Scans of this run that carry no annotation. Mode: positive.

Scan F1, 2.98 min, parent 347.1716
[81.9977,0.145];[84.0131,0.504]
[96.0142,0.283];[96.9992,0.232]
[97.9936,0.106];[99.0150,0.129]
[100.0098,0.432];[108.9998,0.126]
[109.9958,0.159];[114.0268,0.109]
[124.0133,0.140];[124.0861,0.276]
[128.0083,1.000];[142.0253,0.836]
[146.0219,0.172];[154.1000,0.322]
[160.0379,0.188];[164.0483,0.332]
[172.1110,0.137];[180.0448,0.434]
[192.0459,0.679];[210.0573,0.318]

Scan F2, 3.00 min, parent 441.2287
[84.0129,0.293];[99.0148,0.176]
[124.0368,0.136];[127.0238,0.064]
[144.0414,0.322];[149.0475,0.067]
[153.0429,0.242];[159.0537,0.452]
[177.0449,0.548];[178.0482,0.066]
[184.1134,0.063];[185.0714,0.238]
[193.0413,0.076];[209.0740,0.506]
[210.0768,0.064];[225.0698,0.310]
[268.1154,1.000];[269.1178,0.141]
[272.0989,0.262];[358.1874,0.074]
[408.2057,0.235];[441.2287,0.987]

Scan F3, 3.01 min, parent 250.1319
[69.0360,0.055];[73.9754,0.056]
[83.0294,0.113];[84.0133,0.481]
[86.9962,0.048];[91.0236,1.000]
[92.0287,0.071];[98.0301,0.232]
[99.0145,0.608];[116.0434,0.095]
[117.0290,0.187];[118.0382,0.561]
[119.0454,0.672];[119.9842,0.047]
[120.0531,0.142];[129.0425,0.065]
[131.0609,0.069];[132.0545,0.069]
[136.0504,0.380];[149.0079,0.051]
[161.0769,0.461];[175.0884,0.050]

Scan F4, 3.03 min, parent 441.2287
[84.0131,0.304];[99.0150,0.212]
[116.0428,0.088];[124.0370,0.168]
[144.0417,0.306];[153.0423,0.224]
[159.0539,0.388];[177.0450,0.550]
[184.1127,0.080];[185.0718,0.249]
[185.1447,0.211];[193.0412,0.082]
[209.0737,0.581];[210.0759,0.087]
[213.1421,0.132];[225.0700,0.329]
[268.1152,1.000];[269.1174,0.149]
[272.0992,0.812];[358.1884,0.091]
[408.2060,0.205];[441.2285,0.963]

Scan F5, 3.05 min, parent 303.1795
[79.0224,0.048];[81.0380,0.030]
[83.0538,0.031];[84.0130,1.000]
[84.9978,0.038];[85.0158,0.037]
[98.0307,0.567];[99.0147,0.956]
[100.0175,0.069];[102.0258,0.076]
[107.0570,0.065];[110.0322,0.030]
[116.0432,0.118];[117.0275,0.201]
[124.0857,0.158];[128.0447,0.053]
[134.0569,0.046];[152.0832,0.049]
[154.0991,0.064];[169.0389,0.028]
[188.1072,0.036];[303.1787,0.044]

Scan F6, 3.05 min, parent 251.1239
[84.0130,0.646];[84.9975,0.045]
[91.0239,1.000];[92.0270,0.052]
[98.0304,0.455];[99.0150,0.766]
[100.0160,0.055];[103.0267,0.069]
[104.0214,0.048];[116.0423,0.050]
[117.0302,0.144];[118.0384,0.649]
[119.0458,0.882];[120.0525,0.176]
[129.0402,0.051];[132.0589,0.057]
[136.0511,0.397];[137.0520,0.061]
[143.0656,0.057];[145.0781,0.062]
[159.0952,0.120];[161.0756,0.097]

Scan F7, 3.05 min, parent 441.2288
[84.0129,0.316];[99.0150,0.164]
[124.0366,0.147];[127.0247,0.058]
[144.0414,0.279];[149.0479,0.063]
[153.0430,0.205];[154.0627,0.059]
[159.0538,0.426];[177.0451,0.453]
[178.0483,0.059];[185.0719,0.242]
[193.0415,0.062];[209.0741,0.423]
[210.0760,0.060];[225.0702,0.289]
[268.1152,0.951];[269.1182,0.138]
[272.0992,0.473];[358.1877,0.074]
[408.2058,0.190];[441.2285,1.000]

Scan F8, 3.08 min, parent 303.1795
[79.0220,0.041];[83.0547,0.055]
[84.0134,0.786];[84.9980,0.130]
[97.9948,0.048];[98.0307,0.605]
[99.0149,1.000];[102.0259,0.136]
[107.0558,0.041];[109.0725,0.044]
[116.0440,0.141];[117.0270,0.220]
[119.0583,0.050];[124.0853,0.150]
[149.0711,0.046];[152.0848,0.099]
[154.1009,0.064];[159.0628,0.134]
[169.0387,0.041];[187.0900,0.046]
[243.0721,0.048];[303.1775,0.047]

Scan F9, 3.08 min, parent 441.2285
[84.0135,0.500];[86.0654,0.242]
[110.0327,0.196];[130.0243,0.393]
[144.0423,0.207];[145.0612,0.194]
[159.0554,0.324];[161.0576,0.194]
[161.0760,0.205];[163.0736,0.288]
[163.9963,0.525];[169.1130,0.232]
[177.0453,0.279];[185.0773,0.383]
[185.1435,0.553];[209.0749,0.253]
[213.1419,0.243];[225.0724,0.198]
[268.1149,0.524];[272.0994,1.000]
[315.1799,0.252];[441.2278,0.508]

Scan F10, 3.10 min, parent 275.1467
[81.9970,0.195];[83.0545,0.027]
[84.0130,0.048];[96.0145,0.045]
[97.9946,0.089];[98.0311,0.049]
[99.0153,0.039];[100.0104,0.356]
[100.0834,0.037];[109.9959,0.213]
[114.0268,0.093];[116.0798,0.372]
[124.0136,0.126];[128.0083,1.000]
[129.0118,0.046];[132.0392,0.030]
[142.0255,0.479];[143.0105,0.034]
[146.0204,0.068];[147.0546,0.034]
[160.0377,0.072];[163.0644,0.068]

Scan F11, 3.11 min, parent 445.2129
[84.0131,0.131];[96.0146,0.047]
[109.0022,0.043];[110.0322,0.054]
[110.0687,0.040];[126.0294,0.050]
[138.0658,0.057];[156.0793,0.052]
[162.0331,0.097];[164.0490,0.143]
[174.0911,0.058];[180.0446,0.141]
[192.0458,0.411];[193.0506,0.056]
[210.0577,0.166];[228.0697,0.141]
[230.0858,0.045];[254.0889,0.082]
[261.0934,0.100];[272.0995,1.000]
[273.1024,0.149];[445.2115,0.146]

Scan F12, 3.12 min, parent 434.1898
[75.9891,0.096];[84.0130,0.059]
[99.0508,0.051];[109.0729,0.049]
[115.9893,0.052];[127.0859,0.183]
[129.0405,0.033];[130.0239,0.062]
[142.0088,0.035];[143.9886,0.036]
[159.0612,1.000];[160.0642,0.114]
[161.0598,0.029];[161.9995,0.260]
[179.0277,0.216];[184.0955,0.048]
[185.0785,0.032];[202.1075,0.141]
[233.0431,0.060];[287.1294,0.198]
[288.1337,0.029];[359.1552,0.073]

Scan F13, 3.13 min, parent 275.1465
[81.9974,0.229];[84.0122,0.149]
[84.0504,0.061];[86.0304,0.059]
[88.0081,0.114];[96.0152,0.102]
[97.9941,0.121];[99.0140,0.057]
[100.0103,0.439];[100.0826,0.063]
[109.9964,0.260];[114.0279,0.126]
[116.0801,0.421];[124.0123,0.095]
[127.0077,0.058];[128.0084,1.000]
[129.0122,0.071];[142.0253,0.607]
[146.0212,0.073];[147.0559,0.151]
[160.0381,0.077];[163.0633,0.063]

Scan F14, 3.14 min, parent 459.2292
[84.0132,0.181];[98.0307,0.193]
[99.0145,0.100];[123.0541,0.222]
[136.0867,0.133];[149.0725,0.084]
[178.1015,0.113];[182.0969,0.079]
[184.1129,0.097];[192.0458,0.088]
[200.1088,0.232];[206.0993,1.000]
[207.1021,0.131];[219.1318,0.112]
[224.1116,0.246];[247.1286,0.341]
[265.1405,0.125];[282.1571,0.224]
[283.1544,0.150];[315.1802,0.910]
[316.1832,0.150];[457.2601,0.191]

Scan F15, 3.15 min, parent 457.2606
[84.0130,0.190];[98.0306,0.207]
[99.0146,0.094];[116.0432,0.083]
[123.0539,0.221];[136.0873,0.103]
[149.0726,0.082];[178.1017,0.144]
[184.1131,0.082];[200.1095,0.223]
[206.0992,1.000];[207.1026,0.142]
[219.1319,0.116];[224.1107,0.238]
[247.1285,0.337];[265.1405,0.129]
[282.1566,0.236];[283.1534,0.158]
[297.1682,0.081];[315.1802,0.883]
[316.1836,0.173];[457.2599,0.204]

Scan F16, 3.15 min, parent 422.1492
[74.0274,0.043];[84.0128,0.132]
[99.0148,0.186];[116.0430,0.112]
[121.0012,0.075];[124.0134,0.058]
[126.0292,0.287];[127.0275,0.043]
[128.0084,0.128];[151.0265,1.000]
[152.0300,0.110];[153.0424,0.044]
[169.0395,0.087];[179.0242,0.952]
[180.0275,0.112];[181.0399,0.075]
[184.0395,0.053];[211.0529,0.644]
[212.0727,0.224];[213.0711,0.049]
[252.0827,0.250];[278.0888,0.098]

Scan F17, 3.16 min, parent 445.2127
[84.0128,0.031];[96.9986,0.022]
[110.0320,0.064];[162.0326,0.036]
[164.0477,0.022];[180.0448,0.043]
[182.0617,0.020];[185.0777,0.021]
[192.0455,0.065];[210.0583,0.078]
[218.0632,0.029];[228.0699,0.025]
[236.0760,0.027];[254.0872,0.119]
[272.0993,1.000];[273.1023,0.143]
[274.1063,0.024];[391.1766,0.040]
[427.1985,0.024];[445.2132,0.083]

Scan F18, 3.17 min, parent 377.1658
[84.0137,0.177];[96.9998,0.067]
[97.9936,0.094];[99.0147,0.114]
[110.0397,0.069];[116.0403,0.071]
[120.0530,0.059];[121.9999,0.120]
[127.0058,0.065];[127.0859,0.184]
[128.0084,0.066];[130.0244,0.065]
[142.0068,0.063];[149.0730,0.114]
[151.0162,0.130];[159.0614,1.000]
[160.0636,0.063];[184.0664,0.062]
[185.0768,0.299];[186.0842,0.115]
[248.1200,0.065];[375.1957,0.156]

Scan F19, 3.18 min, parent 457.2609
[84.0129,0.251];[98.0309,0.193]
[99.0146,0.124];[116.0436,0.080]
[123.0538,0.258];[136.0874,0.103]
[149.0724,0.099];[178.1017,0.176]
[184.1132,0.093];[200.1095,0.174]
[206.0992,1.000];[207.1023,0.138]
[219.1313,0.103];[224.1107,0.150]
[247.1290,0.234];[265.1400,0.128]
[282.1574,0.239];[283.1544,0.153]
[297.1677,0.067];[315.1800,0.707]
[316.1848,0.133];[457.2606,0.150]

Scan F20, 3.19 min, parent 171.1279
[72.0112,1.000];[73.0159,0.026]
[81.0394,0.038];[83.0539,0.249]
[89.0408,0.302];[90.9466,0.023]
[115.0242,0.026];[169.0538,0.037]
[171.1269,0.283]

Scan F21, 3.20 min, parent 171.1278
[72.0112,1.000];[73.0123,0.020]
[83.0541,0.276];[84.9277,0.025]
[89.0397,0.072];[121.9648,0.025]
[124.0629,0.022];[141.0497,0.020]
[171.1279,0.165]

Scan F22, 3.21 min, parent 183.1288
[68.0156,0.035];[69.0000,0.070]
[72.0474,1.000];[77.0040,0.037]
[81.0380,0.035];[84.0123,0.735]
[84.9268,0.055];[91.0242,0.118]
[93.0388,0.049];[95.0564,0.063]
[96.0158,0.041];[103.0274,0.043]
[105.0152,0.054];[109.0712,0.082]
[117.0447,0.035];[119.0603,0.044]
[128.0431,0.043];[129.0415,0.074]
[137.0720,0.069];[142.0460,0.045]
[150.0320,0.057];[176.9580,0.044]

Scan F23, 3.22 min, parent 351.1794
[84.0135,0.033];[137.0211,0.049]
[166.0628,0.046];[175.0297,0.033]
[178.0983,0.056];[193.0420,0.125]
[194.0614,0.073];[194.0941,0.049]
[206.0968,0.078];[208.1128,0.043]
[209.0967,0.060];[221.0379,0.083]
[236.1100,0.032];[250.1253,0.082]
[258.0732,0.096];[266.1215,0.052]
[278.1192,0.036];[292.1390,1.000]
[293.1421,0.133];[304.0806,0.053]
[306.0792,0.036];[351.1791,0.555]

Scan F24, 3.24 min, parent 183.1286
[65.0040,0.034];[68.9993,0.098]
[72.0476,1.000];[73.0499,0.032]
[77.0080,0.121];[78.0026,0.036]
[81.0000,0.043];[84.0141,0.305]
[84.9278,0.062];[85.0172,0.052]
[91.0234,0.131];[99.0127,0.038]
[109.0362,0.065];[117.0353,0.036]
[119.0578,0.047];[129.0282,0.039]

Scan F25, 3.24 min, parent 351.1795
[84.0132,0.130];[110.0438,0.100]
[120.0568,0.142];[127.0072,0.265]
[137.0206,0.227];[151.0089,0.263]
[166.0639,0.338];[185.0768,0.203]
[186.0844,0.184];[193.0413,0.279]
[194.0637,0.182];[206.0972,0.188]
[209.0945,0.099];[221.0401,0.202]
[249.0906,0.342];[250.1262,0.230]
[252.0733,0.157];[258.0716,0.125]
[278.1254,0.116];[292.1398,1.000]
[293.1470,0.166];[351.1784,0.950]

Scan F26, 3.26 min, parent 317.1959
[79.0226,0.042];[84.0129,0.997]
[84.9976,0.067];[93.0396,0.097]
[95.0565,0.077];[98.0305,0.706]
[99.0147,1.000];[100.0153,0.049]
[102.0258,0.068];[116.0433,0.153]
[117.0276,0.244];[121.0746,0.106]
[125.9991,0.048];[128.0078,0.074]
[134.0561,0.074];[138.1033,0.199]
[142.0623,0.098];[166.1007,0.086]
[168.1161,0.122];[185.0773,0.056]
[235.1277,0.106];[317.1942,0.054]

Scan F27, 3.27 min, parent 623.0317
[200.1194,0.082];[228.1187,0.047]
[286.1629,0.091];[289.9325,0.045]
[331.9430,0.077];[351.9503,0.050]
[393.9623,0.167];[413.9704,0.130]
[415.9661,0.103];[421.1308,0.070]
[423.1805,0.258];[424.1837,0.057]
[425.1800,0.078];[439.1555,0.047]
[455.9812,0.172];[457.9774,0.063]
[475.9908,0.155];[477.9851,0.306]
[540.0035,0.847];[541.0079,0.093]
[558.0147,0.277];[623.0313,1.000]

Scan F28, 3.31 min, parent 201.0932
[67.0199,0.098];[71.0146,0.065]
[77.0061,0.049];[79.0222,0.038]
[81.0389,0.088];[91.0245,0.275]
[92.0290,0.031];[93.0396,0.205]
[95.0202,0.045];[95.0559,1.000]
[96.0588,0.036];[105.0154,0.054]
[107.0573,0.067];[109.0724,0.155]
[117.0417,0.049];[119.0578,0.168]
[121.0758,0.031];[137.0712,0.097]
[142.0549,0.034];[145.0782,0.034]
[184.0919,0.102];[185.0987,0.074]

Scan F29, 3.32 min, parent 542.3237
[125.9985,0.031];[127.0066,0.306]
[128.0078,0.022];[145.0194,0.077]
[184.0706,0.033];[185.0782,1.000]
[186.0842,0.253];[187.0786,0.031]
[230.0795,0.034];[249.1267,0.034]
[321.1537,0.037];[337.1635,0.055]
[403.2336,0.039];[421.2466,0.115]
[422.2479,0.033];[480.3200,0.039]
[498.3325,0.964];[499.3368,0.327]
[500.3341,0.094];[542.3237,0.023]

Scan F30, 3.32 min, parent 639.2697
[84.0126,0.021];[127.0059,0.029]
[145.0188,0.045];[184.0703,0.022]
[185.0787,0.084];[186.0857,0.130]
[210.0529,0.030];[257.0524,0.027]
[275.0668,0.031];[337.1610,0.036]
[383.1673,0.030];[421.2457,0.318]
[422.2457,0.045];[439.1575,0.040]
[441.1716,0.036];[480.3230,0.195]
[481.3217,0.058];[504.2846,0.033]
[537.3107,0.024];[596.3838,1.000]
[597.3877,0.301];[598.3838,0.062]

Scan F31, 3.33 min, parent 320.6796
[84.0129,1.000];[95.0562,0.053]
[109.0721,0.044];[110.0697,0.059]
[125.9985,0.157];[127.0067,0.730]
[128.0093,0.051];[137.0713,0.071]
[138.0664,0.071];[145.0185,0.305]
[156.0787,0.051];[184.0703,0.169]
[185.0778,0.813];[186.0854,0.435]
[196.0352,0.053];[205.1508,0.076]
[230.0780,0.068];[239.1420,0.093]
[281.1556,0.180];[292.2142,0.078]
[307.1516,0.093];[310.2279,0.052]

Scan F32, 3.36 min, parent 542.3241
[125.9982,0.037];[127.0068,0.286]
[128.0094,0.030];[145.0197,0.065]
[184.0701,0.038];[185.0781,1.000]
[186.0840,0.282];[187.0766,0.051]
[230.0793,0.051];[249.1275,0.043]
[321.1528,0.045];[403.2350,0.040]
[421.2460,0.123];[422.2505,0.033]
[437.2427,0.024];[480.3199,0.058]
[498.3323,0.929];[499.3362,0.297]
[500.3351,0.083];[540.3265,0.027]
[542.3262,0.023]

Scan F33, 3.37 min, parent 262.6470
[67.0195,0.081];[81.0390,0.157]
[84.0139,0.105];[105.0429,0.110]
[109.0732,0.225];[119.0588,0.132]
[120.0534,0.108];[121.0738,0.139]
[124.9905,0.125];[127.0067,1.000]
[128.0100,0.087];[145.0771,0.099]
[159.0944,0.100];[171.0002,0.089]
[186.0859,0.522];[187.0962,0.068]
[216.1400,0.077];[223.0458,0.089]
[230.0792,0.171];[241.0567,0.102]
[249.1243,0.204];[260.1880,0.185]

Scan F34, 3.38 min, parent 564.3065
[148.9917,0.041];[164.9878,0.070]
[184.0523,0.043];[277.0840,0.049]
[335.2095,0.214];[336.2149,0.051]
[361.1514,0.054];[361.1935,0.046]
[361.2262,0.043];[363.1683,0.066]
[364.1758,0.040];[365.0978,0.209]
[365.1588,0.042];[459.2233,0.046]
[461.2394,0.429];[462.2415,0.092]
[475.2163,0.075];[477.2362,1.000]
[478.2385,0.342];[479.2360,0.084]
[505.2302,0.071];[564.3052,0.188]

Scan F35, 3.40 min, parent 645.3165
[241.0591,0.189];[247.0762,0.023]
[259.0710,0.302];[260.0738,0.038]
[277.0828,0.550];[278.0859,0.065]
[295.0948,0.035];[332.1508,0.029]
[423.2448,0.024];[441.1756,0.061]
[443.1900,1.000];[444.1926,0.266]
[445.1963,0.041];[461.2029,0.029]
[598.3849,0.109];[599.3870,0.024]

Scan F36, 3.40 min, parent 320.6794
[84.0132,1.000];[85.0159,0.048]
[95.0564,0.050];[110.0693,0.057]
[125.9988,0.102];[127.0067,0.763]
[128.0084,0.067];[137.0716,0.069]
[145.0192,0.289];[184.0704,0.182]
[185.0781,0.766];[186.0851,0.507]
[187.0844,0.067];[196.0354,0.046]
[205.1516,0.094];[230.0795,0.080]
[239.1420,0.082];[249.2054,0.058]
[281.1557,0.201];[292.2150,0.101]
[297.1148,0.044];[310.2265,0.060]

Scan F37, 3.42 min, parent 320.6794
[84.0129,1.000];[85.0157,0.063]
[95.0560,0.065];[125.9987,0.107]
[127.0059,0.747];[128.0105,0.055]
[137.0722,0.083];[145.0195,0.307]
[158.1309,0.122];[170.0528,0.054]
[184.0697,0.177];[185.0784,0.713]
[186.0847,0.492];[187.0860,0.056]
[207.1303,0.097];[210.1693,0.057]
[225.1418,0.068];[230.0789,0.089]
[281.1554,0.160];[292.2165,0.102]
[297.1155,0.073];[310.2263,0.066]

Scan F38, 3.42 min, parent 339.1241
[107.0212,0.333];[117.0298,0.196]
[118.0367,0.133];[127.0065,0.097]
[130.0396,0.651];[131.0447,0.131]
[135.0552,0.140];[143.0369,0.298]
[144.0500,0.215];[145.0523,0.095]
[151.0158,0.152];[157.0531,0.382]
[158.0613,0.608];[160.0403,0.081]
[161.0473,0.088];[171.0701,0.282]
[173.0497,0.070];[181.0399,0.154]
[185.0809,0.151];[201.0829,0.557]
[202.0865,0.075];[339.1237,1.000]

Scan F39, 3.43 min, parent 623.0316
[185.1103,0.040];[284.1835,0.037]
[331.9449,0.075];[351.9503,0.065]
[393.9619,0.144];[413.9715,0.080]
[415.9669,0.098];[455.9822,0.130]
[475.9893,0.140];[477.9845,0.254]
[540.0029,0.729];[541.0062,0.072]
[558.0150,0.240];[623.0309,1.000]

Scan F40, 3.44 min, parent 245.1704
[81.0115,0.020];[84.0130,1.000]
[84.0494,0.039];[84.9969,0.219]
[85.0163,0.050];[102.0269,0.106]
[103.0116,0.046];[109.0466,0.029]
[128.1192,0.026];[144.1138,0.374]
[145.1168,0.031]

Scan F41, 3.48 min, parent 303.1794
[84.0146,0.051];[93.0422,0.032]
[95.0558,0.033];[96.0146,0.040]
[97.9935,0.037];[98.0673,0.063]
[99.0140,0.034];[115.9897,0.030]
[124.0118,0.031];[124.0738,0.046]
[127.0077,0.031];[128.0074,0.080]
[128.1194,0.035];[142.0236,0.139]
[143.0359,0.030];[144.0222,0.031]
[144.1145,1.000];[145.0744,0.035]
[145.1161,0.100];[160.0388,0.040]
[177.0813,0.118];[195.0956,0.033]

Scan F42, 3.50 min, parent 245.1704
[70.0317,0.051];[81.9976,0.087]
[84.0132,1.000];[84.0508,0.036]
[84.9965,0.169];[85.0163,0.045]
[91.0246,0.031];[95.0545,0.033]
[98.0306,0.220];[99.0153,0.533]
[100.0165,0.049];[102.0262,0.059]
[107.0563,0.031];[109.9955,0.122]
[116.0812,0.131];[117.0284,0.029]
[128.0085,0.180];[128.1185,0.037]
[129.0423,0.029];[130.0975,0.079]
[144.1146,0.206];[145.0777,0.027]

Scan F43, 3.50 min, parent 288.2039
[84.9972,1.000];[86.0000,0.055]
[95.0558,0.033];[117.0443,0.023]
[127.0876,0.021];[129.0520,0.024]
[131.0564,0.025];[144.0782,0.110]
[145.0979,0.021];[147.0924,0.031]
[149.1108,0.023];[157.0766,0.036]
[173.1109,0.035];[177.0737,0.025]
[187.1289,0.021];[229.1260,0.093]
[288.2041,0.111]

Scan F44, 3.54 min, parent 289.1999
[74.0275,0.093];[81.0383,0.149]
[83.0534,0.248];[84.0128,1.000]
[84.9966,0.103];[98.0303,0.614]
[99.0149,0.617];[99.0339,0.085]
[105.0412,0.179];[107.0560,0.108]
[109.0725,0.157];[115.0842,0.176]
[116.0430,0.129];[117.0289,0.229]
[131.0589,0.141];[133.0755,0.095]
[142.0984,0.480];[173.1106,0.377]
[174.1123,0.095];[191.1228,0.141]
[246.2080,0.155];[274.2026,0.566]

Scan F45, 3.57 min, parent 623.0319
[289.9288,0.045];[331.9434,0.066]
[351.9505,0.065];[393.9639,0.135]
[413.9704,0.081];[415.9634,0.102]
[455.9843,0.151];[457.9846,0.039]
[475.9912,0.173];[477.9850,0.284]
[540.0037,0.816];[541.0058,0.097]
[558.0161,0.209];[623.0317,1.000]

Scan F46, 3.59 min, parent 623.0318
[269.9227,0.037];[289.9314,0.043]
[291.9266,0.040];[329.9487,0.050]
[331.9431,0.080];[351.9510,0.069]
[393.9630,0.133];[413.9698,0.086]
[415.9646,0.115];[455.9836,0.139]
[457.9760,0.049];[475.9878,0.175]
[477.9857,0.280];[478.9861,0.042]
[540.0042,0.733];[541.0053,0.063]
[558.0165,0.260];[559.0165,0.037]
[623.0308,1.000]

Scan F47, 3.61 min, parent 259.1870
[71.0426,0.028];[74.0270,0.028]
[79.0230,0.037];[81.0394,0.070]
[84.0127,0.096];[84.0498,0.099]
[91.0246,0.024];[98.0311,0.485]
[98.0672,0.446];[99.0147,0.195]
[99.0360,0.036];[104.0780,0.028]
[105.0393,0.037];[116.0425,0.038]
[116.0788,0.024];[117.0264,0.052]
[124.9741,0.076];[126.1015,0.053]
[134.0574,0.025];[144.1141,1.000]
[145.1173,0.058];[243.0880,0.028]

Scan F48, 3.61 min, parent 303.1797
[81.9974,0.202];[84.0129,0.053]
[86.0289,0.032];[96.0146,0.041]
[97.9944,0.078];[98.0304,0.071]
[99.0150,0.047];[100.0101,0.327]
[109.9956,0.161];[114.0272,0.112]
[124.0128,0.203];[128.0085,1.000]
[128.1178,0.086];[129.0124,0.072]
[142.0253,0.680];[143.0099,0.055]
[143.0287,0.042];[144.1142,0.635]
[145.1186,0.040];[146.0200,0.077]
[160.0375,0.152];[228.0823,0.035]

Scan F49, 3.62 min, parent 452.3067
[84.0126,0.045];[110.0430,0.367]
[125.0702,0.039];[127.0068,0.059]
[128.0072,0.028];[135.0920,0.029]
[156.0538,0.383];[157.0555,0.038]
[184.0529,0.035];[185.0793,0.055]
[195.0777,0.028];[228.0839,0.029]
[255.1416,0.037];[271.0809,0.046]
[333.1946,0.077];[334.1979,0.043]
[406.2985,0.347];[407.3017,0.117]
[408.3136,0.070];[449.2563,0.141]
[450.2588,0.106];[452.3067,1.000]

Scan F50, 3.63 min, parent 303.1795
[81.9973,0.257];[84.0135,0.053]
[86.0292,0.041];[96.0145,0.045]
[97.9943,0.098];[98.0304,0.062]
[100.0101,0.440];[109.9955,0.183]
[114.0275,0.114];[115.0116,0.038]
[124.0127,0.163];[128.0087,1.000]
[128.1173,0.117];[129.0116,0.056]
[132.0403,0.038];[142.0254,0.573]
[143.0116,0.034];[143.0264,0.038]
[144.1141,0.814];[145.1176,0.053]
[146.0213,0.099];[160.0378,0.119]

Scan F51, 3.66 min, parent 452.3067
[83.0301,0.011];[83.0535,0.023]
[93.0402,0.010];[95.0304,0.029]
[95.0560,0.008];[110.0434,0.295]
[111.0282,0.009];[111.0497,0.032]
[112.0586,0.020];[121.0735,0.011]
[149.1085,0.013];[156.0537,0.288]
[157.0583,0.038];[261.2063,0.007]
[388.2871,0.014];[391.2883,0.009]
[406.3001,0.310];[407.3009,0.095]
[408.3133,0.046];[409.3191,0.013]
[434.2932,0.013];[452.3069,1.000]

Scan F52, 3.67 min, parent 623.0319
[289.9315,0.051];[290.9166,0.041]
[291.9265,0.044];[331.9443,0.066]
[351.9526,0.055];[393.9634,0.134]
[413.9699,0.089];[415.9664,0.107]
[423.1638,0.040];[455.9833,0.142]
[457.9810,0.045];[475.9896,0.145]
[477.9854,0.301];[540.0043,0.768]
[541.0057,0.084];[558.0164,0.264]
[623.0325,1.000]

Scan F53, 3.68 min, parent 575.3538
[84.0126,0.239];[112.0841,0.357]
[130.0970,1.000];[162.0328,0.229]
[174.9557,0.209];[180.0450,0.476]
[192.0458,0.548];[192.9684,0.344]
[210.0579,0.483];[228.0695,0.490]
[261.0939,0.217];[277.2035,0.224]
[295.2152,0.346];[312.2414,0.258]
[330.2539,0.247];[469.1921,0.583]
[470.1957,0.278];[471.1930,0.235]
[491.3093,0.193];[528.2659,0.384]
[529.2717,0.221];[557.3392,0.189]

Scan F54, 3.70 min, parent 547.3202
[84.0130,0.297];[98.0308,0.293]
[99.0150,0.285];[102.0253,0.090]
[116.0442,0.133];[117.0268,0.136]
[125.0698,0.182];[134.0560,0.253]
[152.0831,0.186];[171.0806,0.119]
[184.0522,0.124];[185.0778,0.092]
[227.1119,0.165];[244.1386,0.203]
[245.1243,0.197];[445.2423,0.104]
[461.2429,0.221];[462.2481,0.095]
[529.2773,0.182];[530.2762,0.096]
[545.2627,0.142];[547.3200,1.000]

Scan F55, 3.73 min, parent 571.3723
[84.0120,0.180];[130.0970,0.362]
[162.0345,0.129];[180.0451,0.212]
[192.0461,0.281];[210.0576,0.193]
[228.0696,0.249];[293.2125,0.098]
[311.2253,0.162];[312.2398,0.148]
[325.2405,0.096];[330.2530,0.100]
[384.2810,0.146];[394.2686,0.116]
[410.2998,0.088];[412.2778,1.000]
[413.2812,0.316];[470.3224,0.984]
[471.3245,0.323];[488.3339,0.494]
[489.3372,0.183];[491.3123,0.101]

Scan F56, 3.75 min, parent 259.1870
[71.0158,0.046];[84.0130,0.851]
[84.0503,0.069];[84.9973,0.049]
[85.0169,0.029];[91.0240,0.027]
[97.9936,0.035];[98.0307,0.512]
[99.0146,1.000];[100.0166,0.063]
[102.0251,0.045];[116.0430,0.088]
[117.0272,0.137];[124.9742,0.024]
[127.0048,0.044];[128.1176,0.077]
[134.0550,0.021];[144.1141,0.322]

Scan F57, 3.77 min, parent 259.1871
[71.0153,0.041];[83.0035,0.027]
[84.0130,0.919];[84.0494,0.045]
[84.9971,0.061];[85.0145,0.029]
[98.0305,0.502];[99.0149,1.000]
[100.0163,0.040];[102.0263,0.045]
[116.0438,0.061];[117.0273,0.138]
[128.1181,0.046];[144.1144,0.290]
[145.1167,0.021]

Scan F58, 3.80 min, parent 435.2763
[84.0139,0.015];[99.0143,0.013]
[119.0598,0.012];[127.0113,0.012]
[139.0228,0.022];[164.0480,0.015]
[180.0459,0.018];[184.0538,0.016]
[185.0770,0.024];[186.0851,0.015]
[192.0458,0.010];[210.0582,0.020]
[242.0867,0.029];[260.0984,0.027]
[319.2133,0.357];[320.2176,0.055]
[352.2361,0.011];[399.2424,0.039]
[417.2533,0.024];[433.2139,0.010]
[433.2593,0.037];[435.2769,1.000]

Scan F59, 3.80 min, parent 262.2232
[84.0130,0.025];[88.0451,0.227]
[91.0226,0.025];[93.0402,0.023]
[118.0583,0.047];[119.0607,0.034]
[124.9901,0.031];[127.0067,0.249]
[128.0131,0.026];[129.0441,0.021]
[131.0608,0.054];[137.0335,0.032]
[159.0934,0.027];[173.1111,0.078]
[182.1701,0.021];[186.0852,0.047]
[214.1985,1.000];[215.2014,0.122]
[216.2052,0.023];[244.2131,0.028]
[262.2226,0.361]

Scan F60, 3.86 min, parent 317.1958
[81.9966,0.188];[84.0123,0.064]
[96.0152,0.053];[97.9937,0.097]
[98.0308,0.054];[99.0147,0.044]
[100.0103,0.345];[109.9961,0.199]
[114.0280,0.112];[124.0129,0.137]
[128.0086,1.000];[129.0119,0.053]
[131.0298,0.043];[132.0415,0.037]
[142.0251,0.630];[142.1345,0.147]
[143.0274,0.046];[146.0205,0.076]
[158.1314,0.856];[159.1344,0.054]
[160.0379,0.088];[185.0776,0.039]

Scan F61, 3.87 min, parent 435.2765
[84.0125,0.012];[99.0154,0.013]
[107.0576,0.016];[127.0075,0.017]
[139.0221,0.013];[147.0948,0.012]
[177.1117,0.011];[179.0841,0.011]
[184.0577,0.010];[185.0778,0.039]
[186.0860,0.029];[226.0829,0.010]
[230.0778,0.012];[319.2137,0.430]
[320.1830,0.011];[320.2181,0.081]
[321.2211,0.011];[352.2366,0.012]
[399.2434,0.010];[419.2521,0.011]
[433.2622,0.160];[435.2763,1.000]

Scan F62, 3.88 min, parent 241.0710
[81.0376,0.069];[91.0248,0.109]
[93.0387,0.092];[95.0550,0.097]
[105.0389,0.049];[107.0582,0.104]
[111.0174,0.085];[123.0542,0.097]
[127.0067,0.052];[130.0467,0.049]
[135.0919,0.152];[142.0975,1.000]
[143.1020,0.097];[145.0774,0.054]
[163.0880,0.115];[165.0349,0.054]
[181.1031,0.264];[182.1125,0.068]
[183.0614,0.054];[198.0355,0.057]
[203.0848,0.064];[221.0389,0.053]

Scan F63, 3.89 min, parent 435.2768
[84.0128,0.107];[93.0410,0.039]
[97.0360,0.052];[107.0585,0.060]
[128.0075,0.055];[135.0924,0.043]
[139.0249,0.046];[159.0932,0.041]
[171.0824,0.063];[179.0622,0.040]
[184.0529,0.053];[185.0772,0.190]
[186.0833,0.068];[227.1119,0.130]
[245.1229,0.039];[259.1754,0.048]
[294.2312,0.050];[319.2117,0.209]
[320.2160,0.071];[388.2913,0.143]
[433.2154,0.039];[435.2783,1.000]

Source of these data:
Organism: Amanita gemmata
Acquired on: impact HD
Extract: methanol
Material: mushroom fruiting body tissue
Setting: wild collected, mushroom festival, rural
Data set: Mount Pisgah Mushrooms 2019 Samples
Keywords: Mushrooms, Mount Pisgah
Repository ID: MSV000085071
